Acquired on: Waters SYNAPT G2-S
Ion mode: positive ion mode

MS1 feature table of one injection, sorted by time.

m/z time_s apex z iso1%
220.082 242 4.9e2 - -
215.048 242 4.4e2 - -
144.119 244 1.1e3 - -
134.060 244 8.5e2 - -
238.093 244 7.1e2 - -
184.108 244 5.8e2 - -
469.052 244 5.0e2 - -
452.156 244 4.9e2 - -
144.339 244 4.7e2 - -
144.434 244 4.1e2 - -
144.383 245 8.9e2 - -
227.070 245 6.5e2 - -
452.153 245 5.6e2 - -
162.021 245 5.6e2 - -
198.076 245 5.3e2 - -
144.309 245 4.6e2 - -
184.060 245 4.3e2 - -
237.054 245 4.1e2 - -
144.320 245 4.0e2 - -
136.039 246 8.1e2 - -
156.103 246 5.2e2 - -
380.132 246 4.9e2 - -
279.134 247 2.0e3 - -
128.071 247 7.7e2 - -
152.057 248 1.0e3 - -
137.059 248 9.5e2 - -
254.149 248 8.5e2 1 22
380.135 248 7.1e2 - -
144.378 248 6.9e2 - -
189.126 248 6.6e2 - -
207.138 248 5.9e2 - -
144.411 248 5.6e2 - -
173.132 248 5.5e2 - -
242.012 248 5.4e2 - -
178.087 248 5.3e2 - -
165.091 248 5.2e2 - -
144.135 248 5.1e2 - -
194.067 248 5.0e2 - -
144.427 248 5.0e2 - -
179.070 248 5.0e2 - -
265.119 248 4.6e2 - -
144.332 248 4.6e2 - -
168.065 248 4.4e2 - -
191.143 248 4.3e2 - -
140.037 248 4.0e2 - -
165.055 249 2.1e3 - -
202.107 249 2.1e3 1 23
184.096 249 2.1e3 1 11
148.097 249 1.7e3 - -
228.098 249 1.2e3 - -
135.055 249 1.1e3 - -
241.085 249 1.0e3 - -
378.084 249 9.9e2 - -
118.065 249 9.8e2 - -
130.086 249 7.7e2 - -
154.050 249 7.5e2 - -
285.101 249 7.5e2 - -
210.113 249 7.1e2 - -
231.134 249 7.0e2 - -
210.043 249 7.0e2 - -
157.098 249 6.8e2 - -
156.101 249 6.7e2 - -
213.123 249 6.4e2 - -
133.101 249 6.0e2 - -
202.052 249 5.4e2 - -
286.141 249 5.0e2 - -
417.116 249 5.0e2 - -
138.091 249 4.6e2 - -
130.050 249 4.5e2 - -
158.060 249 4.2e2 - -
174.112 249 4.1e2 - -
123.080 249 4.0e2 - -
112.076 250 2.1e3 1 9
172.097 250 1.9e3 1 16
447.091 250 1.3e3 1 30
125.071 250 1.2e3 - -
217.118 250 9.5e2 - -
129.054 250 9.2e2 - -
138.022 250 8.9e2 - -
269.149 250 7.4e2 - -
132.065 250 6.3e2 - -
527.047 250 6.1e2 - -
192.032 250 5.9e2 - -
183.043 250 5.7e2 - -
242.100 250 5.6e2 - -
261.144 250 5.2e2 - -
175.108 250 5.2e2 - -
136.076 250 5.1e2 - -
272.124 250 5.0e2 - -
259.164 250 4.9e2 - -
280.136 250 4.8e2 - -
224.114 250 4.7e2 - -
209.117 250 4.6e2 - -
166.050 250 4.6e2 - -
158.128 250 4.3e2 - -
209.128 251 1.3e3 - -
241.162 251 1.2e3 - -
433.112 251 1.1e3 - -
165.127 251 7.4e2 - -
238.144 251 7.4e2 - -
194.154 251 7.1e2 - -
163.112 251 6.5e2 - -
147.116 251 5.6e2 - -
121.101 251 5.2e2 - -
107.085 251 5.2e2 - -
179.081 251 4.4e2 - -
254.103 251 4.4e2 - -
135.080 251 4.1e2 - -
364.137 251 4.0e2 - -
240.109 252 1.9e3 1 17
128.018 252 1.5e3 - -
153.138 252 6.2e2 - -
149.096 252 6.1e2 - -
163.039 252 6.0e2 - -
228.052 252 5.5e2 - -
124.075 252 5.4e2 - -
107.049 252 5.4e2 - -
283.140 252 5.0e2 - -
239.100 252 4.6e2 - -
272.061 252 4.2e2 - -
180.088 252 4.0e2 - -
242.186 253 1.4e3 - -
181.133 253 9.7e2 - -
307.123 253 7.9e2 - -
243.133 253 7.2e2 - -
501.189 253 6.6e2 - -
133.031 253 6.4e2 - -
156.066 253 5.8e2 - -
199.108 253 5.7e2 - -
350.123 253 5.7e2 - -
366.117 253 5.6e2 - -
127.021 253 5.5e2 - -
122.060 253 5.3e2 - -
188.091 253 5.0e2 - -
263.070 253 4.6e2 - -
171.112 253 4.5e2 - -
245.150 253 4.1e2 - -
206.102 254 1.3e3 - -
558.126 254 9.9e2 1 34
123.117 254 9.7e2 - -
123.044 254 8.0e2 - -
156.032 254 7.6e2 - -
310.128 254 6.7e2 - -
689.086 254 6.4e2 - -
222.097 254 5.7e2 - -
141.102 254 5.6e2 - -
170.081 254 4.4e2 - -
137.132 254 4.3e2 - -
531.073 254 4.0e2 - -
150.056 255 1.3e3 - -
814.101 255 8.2e2 - -
511.051 255 6.7e2 - -
181.096 255 5.6e2 - -
751.595 256 1.3e3 - -
752.590 256 1.1e3 - -
477.102 256 9.2e2 1 39
815.099 256 8.1e2 2 85
273.074 256 7.8e2 - -
610.182 256 7.8e2 1 63
340.101 256 7.2e2 - -
243.113 256 7.0e2 - -
690.083 256 7.0e2 - -
121.040 256 5.3e2 - -
193.108 256 5.2e2 - -
523.046 256 5.2e2 - -
626.579 256 5.1e2 - -
398.033 256 4.9e2 - -
331.064 256 4.0e2 - -
773.077 257 2.3e3 - -
139.050 257 1.6e3 - -
301.070 257 1.1e3 - -
215.118 257 7.1e2 - -
177.103 257 6.4e2 - -
273.077 257 5.2e2 - -
241.070 257 4.2e2 - -
187.123 257 4.0e2 - -
223.144 258 9.9e2 - -
227.140 258 8.5e2 - -
164.071 258 6.0e2 - -
172.108 260 8.0e2 - -
326.086 260 7.9e2 1 22
180.102 260 6.1e2 - -
100.076 261 9.4e2 - -
334.337 261 9.2e2 - -
159.122 261 5.6e2 - -
225.123 262 1.0e3 - -
170.063 262 6.3e2 - -
612.176 262 4.5e2 - -
332.133 263 1.3e3 - -
486.502 263 9.9e2 1 41
120.102 263 8.6e2 - -
550.627 263 4.9e2 - -
108.044 263 4.7e2 - -
133.076 264 1.5e3 - -
458.471 264 1.5e3 1 37
152.070 264 6.9e2 - -
120.044 264 5.7e2 - -
218.138 265 1.4e3 - -
284.331 265 8.0e2 1 25
459.471 265 4.6e2 - -
514.533 266 1.7e3 1 34
168.149 266 1.3e3 - -
220.144 266 1.3e3 - -
240.269 266 9.0e2 - -
222.098 266 4.2e2 - -
196.083 267 1.0e3 1 22
758.218 267 9.6e2 - -
148.097 268 7.6e2 - -
160.039 268 7.4e2 - -
686.201 268 6.0e2 1 41
151.111 268 4.0e2 - -
833.242 269 6.0e2 - -
760.215 269 5.2e2 - -
684.201 270 1.3e3 - -
228.170 270 7.5e2 - -
759.220 270 7.1e2 1 57
254.149 270 6.9e2 - -
170.081 270 6.7e2 - -
211.144 270 4.3e2 - -
183.113 270 4.0e2 - -
260.149 271 1.9e3 - -
124.112 271 6.9e2 - -
206.117 271 6.0e2 - -
832.237 271 5.9e2 - -
305.185 271 5.5e2 - -
210.112 271 5.2e2 - -
268.165 271 4.8e2 - -
325.052 272 1.8e3 - -
174.112 272 1.5e3 - -
149.021 272 7.7e2 - -
834.239 272 5.3e2 1 48
239.139 273 1.7e3 1 12
186.112 273 7.9e2 - -
227.144 273 7.1e2 - -
124.087 273 5.1e2 - -
303.071 275 1.5e3 1 13
428.187 276 2.1e3 1 24
212.103 276 1.9e3 1 12
160.037 276 1.8e3 1 11
116.047 276 1.4e3 - -
271.060 276 1.2e3 - -
319.201 276 1.1e3 - -
204.123 276 1.0e3 - -
109.101 276 9.2e2 - -
241.153 276 8.0e2 - -
141.065 276 7.6e2 - -
136.039 276 6.8e2 - -
151.112 276 5.1e2 - -
157.061 276 4.7e2 - -
237.160 276 4.2e2 - -
111.055 276 4.2e2 - -
133.031 277 7.3e2 - -
268.300 277 7.2e2 - -
363.008 277 6.2e2 - -
134.097 277 5.3e2 - -
262.164 277 4.6e2 - -
209.128 278 1.8e3 - -
341.025 278 1.6e3 1 15
180.138 278 1.2e3 1 15
780.149 278 6.9e2 - -
483.136 278 4.9e2 - -
164.994 278 4.9e2 - -
134.019 278 4.3e2 - -
198.052 279 1.9e3 1 13
288.014 279 1.1e3 - -
225.123 279 9.6e2 - -
388.939 279 5.8e2 - -
779.148 279 5.8e2 - -
178.873 280 9.0e2 - -
756.812 280 5.5e2 - -
212.068 280 4.6e2 - -
758.804 280 4.3e2 - -
404.996 280 4.3e2 - -
617.876 281 1.5e3 1 17
512.872 281 1.3e3 - -
323.946 281 1.2e3 - -
421.923 281 1.2e3 - -
666.759 281 1.1e3 - -
316.920 281 9.8e2 - -
296.030 281 9.0e2 - -
612.847 281 7.4e2 - -
414.896 281 6.3e2 - -
423.921 281 6.2e2 - -
800.727 281 5.3e2 - -
218.942 281 4.9e2 - -
770.889 281 4.2e2 - -
250.983 281 4.0e2 - -
715.854 282 1.7e3 - -
695.811 282 9.9e2 - -
764.734 282 9.8e2 1 22
678.070 282 9.4e2 1 30
580.092 282 8.4e2 - -
521.090 282 6.5e2 - -
597.833 282 5.3e2 - -
568.780 282 5.3e2 - -
504.801 282 5.0e2 - -
798.725 282 4.1e2 - -
813.831 282 4.0e2 - -
610.849 283 1.1e3 - -
602.777 283 6.0e2 - -
776.050 283 5.6e2 - -
806.802 283 5.3e2 - -
307.044 283 4.0e2 - -
604.772 284 5.5e2 - -
708.825 284 4.4e2 - -
580.095 285 8.1e2 - -
694.813 285 4.8e2 - -
612.806 285 4.6e2 - -
521.098 285 4.1e2 - -
828.779 287 8.3e2 - -
139.941 287 5.8e2 - -
346.878 289 1.2e3 - -
666.751 289 4.6e2 - -
140.936 293 7.6e2 - -
238.914 294 2.2e3 - -
451.111 295 6.4e2 - -
789.794 296 1.7e3 - -
695.814 296 1.7e3 - -
764.734 296 1.4e3 - -
791.791 296 1.1e3 - -
766.733 296 1.0e3 - -
668.757 296 7.4e2 - -
372.829 296 6.9e2 - -
669.867 296 6.3e2 - -
514.870 296 5.3e2 - -
375.935 296 4.2e2 - -
756.808 297 2.2e3 - -
399.884 297 1.6e3 - -
758.809 297 1.2e3 - -
675.839 297 7.8e2 - -
178.873 297 7.3e2 - -
562.855 297 6.2e2 - -
218.943 297 5.5e2 - -
193.961 297 4.9e2 - -
321.060 297 4.6e2 - -
277.960 297 4.5e2 - -
571.888 297 4.4e2 - -
496.132 297 4.0e2 - -
597.840 297 4.0e2 - -
212.068 299 1.2e3 - -
179.982 299 1.2e3 - -
462.879 299 1.1e3 - -
392.906 299 1.0e3 - -
216.977 299 8.0e2 - -
250.983 299 7.3e2 - -
660.831 299 6.8e2 - -
465.091 299 4.9e2 - -
294.929 299 4.0e2 - -
444.162 300 1.4e3 - -
560.854 300 7.9e2 - -
780.146 300 5.5e2 - -
627.849 300 5.4e2 - -
821.808 300 4.5e2 - -
279.110 301 9.7e2 - -
334.338 301 6.1e2 - -
625.850 301 5.6e2 - -
196.073 301 4.1e2 - -
141.066 301 4.1e2 - -
271.060 302 6.9e2 - -
255.134 302 5.0e2 - -
458.470 303 9.5e2 - -
250.035 303 9.3e2 - -
240.268 303 7.2e2 - -
242.079 303 5.9e2 - -
137.071 303 5.2e2 - -
206.102 303 4.4e2 - -
550.626 303 4.1e2 - -
439.172 303 3.9e2 - -
182.058 304 2.2e3 1 9
239.139 304 1.5e3 1 17
690.843 304 1.4e3 1 17
509.023 304 9.6e2 - -
293.029 304 9.4e2 - -
433.112 304 6.9e2 - -
368.968 304 6.5e2 - -
459.474 304 6.1e2 - -
705.130 304 5.2e2 1 67
123.044 304 5.0e2 - -
122.071 304 4.0e2 - -
527.873 305 2.0e3 - -
205.998 305 1.5e3 - -
511.900 305 1.3e3 - -
514.533 305 1.2e3 - -
199.108 305 1.0e3 - -
529.869 305 8.9e2 - -
486.501 305 8.2e2 1 36
779.151 305 7.3e2 1 76
212.080 305 7.0e2 - -
255.074 305 6.1e2 - -
268.298 305 5.1e2 - -
128.018 305 4.9e2 - -
684.200 305 4.9e2 - -
676.867 305 4.8e2 - -
337.950 305 4.1e2 - -
427.135 306 2.2e3 1 25
348.930 306 1.9e3 - -
262.165 306 1.4e3 - -
185.959 306 1.2e3 - -
145.050 306 1.2e3 - -
326.948 306 8.9e2 - -
